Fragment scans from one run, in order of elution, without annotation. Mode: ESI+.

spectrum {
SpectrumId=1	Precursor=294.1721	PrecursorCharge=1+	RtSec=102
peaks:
108.0800;1
147.0820;1
160.0753;1
164.1429;1
206.0805;1
220.0968;1
234.1478;1
248.0932;1
248.1262;1
248.1479;2
249.1216;1
266.1028;1
276.0939;1
276.1247;2
276.1626;1
294.1704;100
}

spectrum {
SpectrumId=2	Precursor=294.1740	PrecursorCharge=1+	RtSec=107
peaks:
105.0698;1
126.0449;1
138.0918;1
162.0911;1
170.0651;1
206.0830;1
206.1182;1
216.1386;1
220.0966;1
230.0813;1
232.1321;1
234.1128;1
234.1464;1
248.0908;1
248.1472;1
249.1237;1
258.1162;1
258.1483;1
276.0849;1
276.1260;2
276.1598;3
277.1189;2
294.1706;100
}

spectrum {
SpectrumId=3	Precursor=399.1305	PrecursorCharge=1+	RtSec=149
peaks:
109.0651;31
159.0803;37
173.0956;33
175.0754;33
185.0961;37
187.0759;32
189.0910;38
201.0909;32
217.0861;41
227.1061;42
229.0860;36
231.1022;35
243.1023;50
245.1180;37
257.0804;31
257.1175;31
261.1099;49
271.0966;61
273.1130;35
275.0901;47
289.1084;54
299.0917;45
303.0890;38
317.1026;81
335.1157;77
336.1096;52
345.0964;54
353.1276;44
363.1089;86
364.1031;58
364.1455;45
381.1221;100
381.1667;31
382.1085;74
382.1536;32
399.1289;47
}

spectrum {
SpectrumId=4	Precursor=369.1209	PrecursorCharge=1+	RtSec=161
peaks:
159.0806;40
161.0960;32
173.0961;57
175.0754;33
185.0958;40
189.0903;41
199.1112;35
201.0909;49
203.0700;33
203.1064;45
213.0915;37
215.1067;47
217.0858;46
217.1212;34
231.1000;48
241.0853;45
241.1223;38
245.0799;43
245.1172;40
259.0960;68
261.1135;36
271.1736;41
277.1059;55
287.0920;68
287.1279;53
305.1034;92
305.1414;36
323.1160;56
333.0991;80
333.1375;53
334.1313;54
351.1147;100
351.1537;86
352.0991;33
352.1410;61
369.1196;84
}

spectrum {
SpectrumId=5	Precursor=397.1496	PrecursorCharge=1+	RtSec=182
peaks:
109.0647;35
157.1011;32
173.0959;31
185.0961;33
199.1120;36
201.0907;44
203.1077;31
213.0919;39
215.1069;38
227.1062;49
231.1015;53
241.1221;38
243.1016;37
245.1172;42
255.1019;43
259.0960;34
269.1176;44
273.1130;54
287.0923;34
287.1285;56
301.1083;46
305.1041;32
305.1400;39
315.1231;73
319.1215;40
333.0972;44
333.1349;86
343.1185;46
351.1454;38
361.1298;81
362.1267;36
365.1334;39
379.1025;30
379.1440;100
380.1342;50
397.1548;100
}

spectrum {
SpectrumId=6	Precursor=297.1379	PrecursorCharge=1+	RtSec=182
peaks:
105.0699;39
107.0855;42
119.0856;45
135.0802;44
145.1012;45
147.0802;39
149.0963;43
159.0809;37
159.1171;36
161.0963;44
163.0750;54
163.1116;39
173.0963;68
175.0751;34
175.1117;37
177.0907;67
187.1110;50
189.1270;38
191.0708;44
191.1063;64
193.1696;54
205.0849;46
205.1215;43
215.1062;47
219.0990;44
233.0796;37
233.1160;100
234.1129;40
235.1920;49
251.0878;55
252.1234;53
261.1103;49
265.1190;40
279.0858;42
279.1299;99
280.1192;64
}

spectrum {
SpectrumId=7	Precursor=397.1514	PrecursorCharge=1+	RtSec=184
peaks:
173.0960;36
185.0961;43
187.1117;38
189.0909;38
201.0914;40
213.0911;59
215.1069;53
227.1068;65
231.1010;53
241.1224;43
243.1019;41
243.1380;37
245.1177;42
255.1018;52
259.0971;44
269.1174;53
271.1330;46
273.1128;61
283.0969;39
287.0925;48
287.1287;67
297.1126;40
301.1089;43
305.1358;36
315.1232;75
319.1198;44
333.0974;45
333.1345;75
343.1180;48
351.1452;51
361.1305;69
362.1262;41
379.1017;49
379.1429;100
380.1345;46
397.1520;99
}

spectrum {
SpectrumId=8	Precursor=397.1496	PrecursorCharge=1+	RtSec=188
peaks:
157.1013;35
173.0960;34
197.0961;29
199.1115;32
201.0910;38
213.0909;43
215.1066;38
217.0863;32
227.1069;50
229.1224;34
231.1015;44
241.0864;30
241.1230;30
243.1013;31
245.1169;41
255.1020;34
259.0951;31
269.1172;44
273.1129;63
287.0919;34
287.1281;60
291.1262;35
297.1124;33
301.1082;47
315.1229;69
319.1203;47
333.0969;31
333.1343;89
343.1184;34
351.1424;36
361.1295;70
365.1317;33
379.1012;35
379.1434;100
380.1348;35
397.1522;97
}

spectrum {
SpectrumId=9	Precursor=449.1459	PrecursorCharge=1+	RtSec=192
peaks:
95.0494;10
109.0648;8
123.0807;7
125.0598;8
151.0754;8
159.0807;8
163.0752;8
223.1127;7
225.1280;8
227.1070;8
237.1281;8
239.1071;8
253.1218;8
255.1015;8
265.1230;11
267.1030;9
269.1189;8
293.1168;11
295.1339;8
297.1129;8
311.1269;8
325.1085;9
339.1594;9
343.1181;8
357.1367;8
367.1173;11
367.1571;9
385.1301;13
385.1683;9
387.1452;8
403.1417;12
413.1240;13
413.1684;10
431.1253;21
431.1887;26
449.1422;100
}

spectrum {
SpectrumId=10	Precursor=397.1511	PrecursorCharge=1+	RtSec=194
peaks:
157.1014;40
159.0804;35
161.0961;38
185.0960;50
187.1120;38
189.0913;41
199.1121;38
201.0913;44
203.1060;39
213.0907;37
215.1071;38
217.0870;35
227.1069;64
229.1223;39
231.1015;47
241.1227;49
245.1173;52
255.1018;53
259.0967;48
269.1173;44
273.1125;70
287.1284;77
291.1234;42
297.1120;35
301.1072;50
305.1395;41
315.1227;92
319.1194;56
333.0968;35
333.1342;92
343.1172;37
351.1461;57
361.1291;100
379.1406;100
380.1347;36
397.1527;98
}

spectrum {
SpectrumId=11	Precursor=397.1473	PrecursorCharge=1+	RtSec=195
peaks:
157.1014;38
159.0806;30
173.0960;32
175.0755;31
185.0961;34
187.1117;28
189.0908;29
199.1118;34
201.0910;33
203.1060;35
213.0914;32
215.1069;43
227.1069;48
229.1221;39
231.1016;33
241.1223;33
245.1178;39
255.1016;41
259.0966;32
259.1328;28
269.1169;40
273.1124;58
287.1280;65
291.1258;34
301.1077;49
305.1396;30
315.1228;67
319.1196;41
333.1347;84
343.1178;30
347.1127;28
351.1475;45
361.1299;72
379.1393;86
380.1350;39
397.1523;100
}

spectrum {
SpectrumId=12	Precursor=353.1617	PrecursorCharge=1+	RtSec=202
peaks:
157.1013;50
159.0807;43
159.1170;39
161.0963;43
171.1169;38
173.0962;51
187.1116;50
189.0909;50
201.0911;66
201.1280;46
203.1062;39
215.1071;68
219.1012;38
229.0861;55
229.1222;65
231.1016;36
243.1018;71
243.1382;59
245.1173;40
247.0958;47
257.1170;39
261.1121;66
271.0974;46
271.1332;67
275.0913;42
275.1252;42
289.1074;87
289.1437;84
307.1187;64
307.1556;37
317.1021;51
317.1389;77
335.1131;100
335.1518;98
336.1461;53
353.1656;92
}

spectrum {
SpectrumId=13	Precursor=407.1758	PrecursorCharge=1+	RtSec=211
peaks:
109.0647;18
157.1012;19
159.0806;19
183.1172;18
197.0959;17
199.1122;17
211.1123;23
213.1266;17
225.1284;17
227.1063;23
241.1214;18
243.1018;18
253.1232;17
255.1015;19
255.1382;21
257.1181;17
265.1227;20
269.1177;30
283.1335;35
297.1126;23
297.1489;27
301.1080;19
301.1433;17
315.1234;23
325.1440;28
329.1390;24
343.1177;19
343.1553;40
361.1253;24
361.1675;25
371.1090;22
371.1507;23
375.1542;17
389.1152;38
389.1667;50
407.1740;100
}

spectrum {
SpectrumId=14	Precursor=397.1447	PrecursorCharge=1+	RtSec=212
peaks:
171.1165;32
173.0962;45
183.1166;30
185.0960;39
189.0914;37
199.1123;33
203.1070;39
213.0913;40
215.1069;39
217.0867;36
227.1073;41
229.1223;46
231.1013;44
241.1228;44
245.1165;56
255.1020;46
259.0963;42
259.1332;33
269.1179;38
271.1331;32
273.1125;65
287.1280;49
291.1230;34
301.1075;58
305.1385;36
315.1231;56
315.1589;34
319.1183;47
333.1332;74
347.1133;32
351.1444;45
361.1281;62
361.1664;34
365.1266;34
379.1367;78
397.1496;100
}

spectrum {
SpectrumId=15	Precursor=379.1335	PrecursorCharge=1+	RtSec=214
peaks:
157.1012;14
171.1172;14
173.0963;12
185.0961;12
187.1116;12
199.1116;15
203.1070;12
213.0913;16
215.1060;15
227.1069;21
227.1434;12
229.1225;13
241.1223;20
243.1381;15
255.1013;15
255.1383;18
259.1327;12
269.1175;20
269.1536;16
271.1333;16
273.1131;20
283.1334;13
287.1286;27
297.1127;14
297.1490;17
301.1078;17
301.1449;12
315.1232;33
315.1595;25
333.1342;23
333.1712;13
343.1176;17
343.1557;21
361.1292;36
361.1677;32
379.1386;100
}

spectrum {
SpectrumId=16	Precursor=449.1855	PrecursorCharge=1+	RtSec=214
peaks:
83.0492;19
107.0855;17
159.0803;17
175.0755;19
189.0912;20
217.0859;17
225.1276;18
241.1227;22
251.1066;17
253.1227;19
255.1020;17
265.1237;21
269.1168;22
297.1118;17
297.1487;19
299.1279;18
307.1329;17
311.1281;29
311.1638;18
321.1486;19
325.1069;22
325.1404;24
339.1235;20
339.1604;22
343.1537;19
367.1554;22
385.1287;19
385.1699;39
387.1815;17
403.1389;21
403.1785;17
413.1645;29
417.1607;20
431.1315;39
431.1823;51
449.1888;100
}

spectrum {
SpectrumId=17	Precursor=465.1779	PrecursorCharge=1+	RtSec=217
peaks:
83.0492;41
109.0648;48
123.0804;45
137.0598;41
159.0806;44
171.1170;45
189.0910;39
211.1120;48
213.0913;46
225.1275;38
227.1074;39
239.1072;39
241.1231;38
253.1223;44
267.1024;43
267.1381;42
281.1178;41
295.1322;58
309.1493;47
313.1441;57
323.1281;59
327.1235;64
337.1437;44
341.1393;63
351.1222;38
355.1563;55
359.1504;38
369.1345;47
383.1476;70
387.1450;49
401.1605;81
405.1571;38
415.1437;38
429.1503;59
433.1541;51
447.1635;100
}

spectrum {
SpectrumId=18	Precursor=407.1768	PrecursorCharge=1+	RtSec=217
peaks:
157.1010;16
171.1167;15
183.1170;17
197.0964;16
211.1118;20
223.1136;14
227.1068;22
229.1224;15
237.1288;15
239.1070;15
241.1232;22
243.1007;15
255.1012;16
265.1227;15
269.1176;22
283.0964;15
283.1333;26
287.1284;15
297.1123;20
297.1485;19
301.1440;19
311.1285;21
315.1235;20
315.1599;22
325.1438;31
329.1404;20
343.1178;19
343.1548;36
347.1513;16
361.1264;17
361.1653;21
371.1495;36
375.1524;15
389.1143;27
389.1646;42
407.1725;100
}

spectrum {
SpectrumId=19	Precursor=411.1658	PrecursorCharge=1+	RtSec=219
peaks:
157.1013;53
173.0962;37
185.0958;41
187.1117;46
199.1123;48
213.0921;39
215.1067;50
217.1226;37
227.1067;54
231.1013;49
241.1221;67
243.1025;45
243.1385;41
245.1171;43
255.1019;47
255.1378;47
269.1175;70
273.1124;65
283.1333;46
287.1279;81
301.1077;45
301.1440;61
305.1386;46
315.1234;71
319.1546;45
329.1387;73
333.1343;63
347.1490;95
351.1450;39
357.1334;39
365.1614;53
375.1447;79
376.1461;40
379.1449;36
393.1559;100
394.1551;38
}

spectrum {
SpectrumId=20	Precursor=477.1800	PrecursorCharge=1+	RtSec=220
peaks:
83.0493;11
93.0701;12
95.0492;10
107.0857;11
109.0649;13
123.0801;12
135.0806;15
149.0597;10
151.0753;11
161.0965;10
177.0911;10
187.0753;14
195.1169;11
197.0963;12
199.1118;11
209.0963;13
215.1069;11
225.1278;11
227.1063;11
269.1176;10
281.1521;10
283.1329;11
321.1490;10
325.1436;12
335.1266;10
339.1234;11
349.1418;10
353.1368;13
353.1774;11
367.1552;12
381.1336;11
395.1491;16
413.1574;24
431.1703;12
459.1620;25
477.1829;100
}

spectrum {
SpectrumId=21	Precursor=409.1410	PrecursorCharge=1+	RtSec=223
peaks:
171.1173;37
187.1116;37
189.0909;39
197.0960;42
201.0907;39
211.1116;40
213.1275;36
215.1064;48
225.1277;41
227.1072;45
229.1217;45
239.1075;48
241.1230;46
243.1015;48
257.1181;57
267.1036;41
271.1327;55
285.1123;69
285.1489;42
299.1283;63
303.1230;54
313.1090;47
313.1377;41
317.1393;47
327.1227;55
327.1597;45
331.1176;53
331.1516;45
345.1333;100
345.1704;50
349.1301;36
363.1439;57
373.1219;47
373.1679;54
391.1314;89
391.1850;66
}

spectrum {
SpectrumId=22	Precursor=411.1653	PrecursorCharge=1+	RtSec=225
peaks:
163.0756;49
173.0963;54
187.1117;51
199.1115;49
201.0908;49
203.1060;65
213.0912;54
213.1265;50
215.1067;53
227.1073;66
229.1219;48
241.1227;70
243.1379;47
245.1175;58
255.1010;56
259.1328;55
269.1169;81
273.1120;63
283.1327;54
287.1280;92
297.1121;53
301.1067;48
301.1434;59
305.1386;53
315.1228;79
319.1546;51
329.1383;90
333.1336;82
347.1493;100
351.1454;48
361.1281;57
365.1613;72
375.1438;98
376.1428;52
393.1547;93
394.1513;55
}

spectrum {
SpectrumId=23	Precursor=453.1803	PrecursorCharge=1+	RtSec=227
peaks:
83.0493;30
109.0649;37
135.0805;26
147.0804;28
159.0800;28
163.0755;30
173.0963;27
185.0962;26
189.0909;33
205.0854;26
213.0916;28
215.1070;26
223.1120;25
227.1070;32
229.0854;28
229.1229;33
231.1012;28
241.1228;34
255.1388;29
269.1176;35
283.1328;38
297.1126;34
311.1274;33
325.1436;33
329.1395;45
339.1231;30
343.1555;35
357.1324;44
371.1465;42
375.1432;28
389.1600;49
399.1374;28
417.1493;30
435.1672;69
436.1650;25
453.1865;100
}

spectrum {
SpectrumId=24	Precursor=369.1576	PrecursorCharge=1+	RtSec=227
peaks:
113.0597;99
133.1011;38
141.0848;57
145.1012;31
157.1011;41
159.0804;33
159.1169;37
163.0755;37
173.0962;45
175.0754;32
175.1118;41
177.0905;35
187.1116;35
189.0910;38
199.1115;42
201.1275;31
203.1064;39
217.1222;39
219.1019;31
227.1068;51
231.1016;45
245.1173;75
259.1332;63
263.1269;40
273.1123;54
277.1073;34
277.1437;52
287.1279;77
291.1229;63
305.1389;100
315.1227;36
323.1491;49
333.1334;78
334.1349;36
351.1443;89
352.1428;37
}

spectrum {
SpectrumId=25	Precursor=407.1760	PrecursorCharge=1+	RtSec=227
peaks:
157.1014;19
161.0959;15
171.1169;16
173.0961;16
199.1117;17
201.0906;16
209.1331;16
211.1120;16
227.1067;17
229.1218;16
239.1073;17
239.1436;16
241.1223;19
255.1012;16
255.1382;32
265.1239;17
269.1169;22
269.1537;17
283.1331;29
287.1286;19
297.1490;27
301.1068;19
301.1434;22
311.1278;21
315.1227;16
315.1588;26
325.1436;28
329.1393;25
343.1545;44
347.1517;16
361.1262;16
361.1660;27
371.1482;32
389.1209;19
389.1613;51
407.1714;100
}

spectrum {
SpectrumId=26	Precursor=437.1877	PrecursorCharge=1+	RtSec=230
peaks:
109.0651;24
119.0857;25
173.0961;27
199.1107;25
215.1069;24
225.1277;26
227.1075;25
239.1427;24
241.1231;28
253.1222;27
267.1040;26
267.1376;30
269.1169;26
271.1330;26
281.1174;24
285.1170;25
285.1446;25
295.1328;31
299.1278;34
309.1486;29
313.1436;39
327.1224;29
327.1598;31
331.1536;27
341.1389;38
355.1543;43
359.1506;34
373.1651;49
377.1621;24
391.1308;32
391.1801;31
401.1601;45
405.1641;24
419.1287;27
419.1768;63
437.1870;100
}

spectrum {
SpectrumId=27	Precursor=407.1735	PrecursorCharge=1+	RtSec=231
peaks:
157.1012;13
163.0747;14
171.1170;15
173.0963;15
209.1329;13
211.1125;13
213.0911;14
227.1068;16
237.1279;14
241.1221;19
255.1017;13
255.1388;23
265.1234;16
269.1178;22
269.1506;16
283.0967;13
283.1328;29
287.1281;16
297.1125;14
297.1487;25
301.1069;13
301.1434;20
311.1277;21
315.1234;16
315.1597;19
325.1435;24
329.1385;26
343.1545;40
347.1507;13
353.1366;14
361.1262;13
361.1654;24
371.1491;31
389.1203;21
389.1604;43
407.1704;100
}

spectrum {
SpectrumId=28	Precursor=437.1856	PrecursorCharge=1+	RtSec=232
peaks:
109.0649;26
119.0856;30
123.0803;29
147.0806;26
161.0959;25
171.1167;27
173.0959;29
185.0958;26
187.1121;27
189.0912;28
199.1117;26
211.1117;30
227.1069;28
239.1084;34
241.1226;27
243.1017;28
253.1224;29
257.1168;26
267.1379;38
271.1331;36
285.1487;27
295.1329;38
299.1281;33
309.1486;31
313.1437;40
327.1598;40
341.1385;39
355.1541;52
359.1119;26
359.1507;41
373.1651;65
391.1801;35
401.1581;46
419.1305;44
419.1779;63
437.1868;100
}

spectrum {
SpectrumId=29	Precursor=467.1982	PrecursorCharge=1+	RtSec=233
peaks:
83.0493;42
95.0490;41
109.0647;52
123.0804;46
135.0805;43
145.1011;46
167.0703;40
173.0960;43
175.0752;46
185.0962;41
201.0911;50
213.0914;43
217.0858;42
227.1067;54
241.1226;41
243.1019;44
255.1388;42
269.1166;48
283.1325;52
297.1492;42
311.1269;45
325.1432;56
329.1386;42
339.1594;43
343.1181;40
343.1551;56
353.1384;50
357.1700;42
371.1509;64
385.1648;59
403.1798;59
413.1588;40
431.1703;64
432.1731;43
449.1891;65
467.1987;100
}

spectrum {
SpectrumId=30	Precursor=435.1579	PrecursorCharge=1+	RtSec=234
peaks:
109.0648;48
119.0856;41
159.0799;44
161.0965;40
199.1115;39
211.1123;38
237.1282;38
241.1225;46
243.1019;38
253.1223;37
255.1004;39
265.1223;41
269.1175;43
279.1380;43
281.1535;46
283.1332;64
297.1124;45
297.1491;45
311.1279;51
311.1645;44
325.1437;45
329.1386;47
329.1756;37
343.1555;42
353.1393;48
353.1741;45
357.1313;44
371.1473;81
371.1896;66
375.1451;36
389.1587;66
399.1367;66
399.1826;40
403.1413;49
417.1506;100
417.1953;45
}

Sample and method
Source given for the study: environmental samples
MS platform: Q Exactive
This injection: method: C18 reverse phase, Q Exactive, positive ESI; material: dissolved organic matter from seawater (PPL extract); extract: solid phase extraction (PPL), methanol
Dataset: Lab ETNP 2017 and 2018
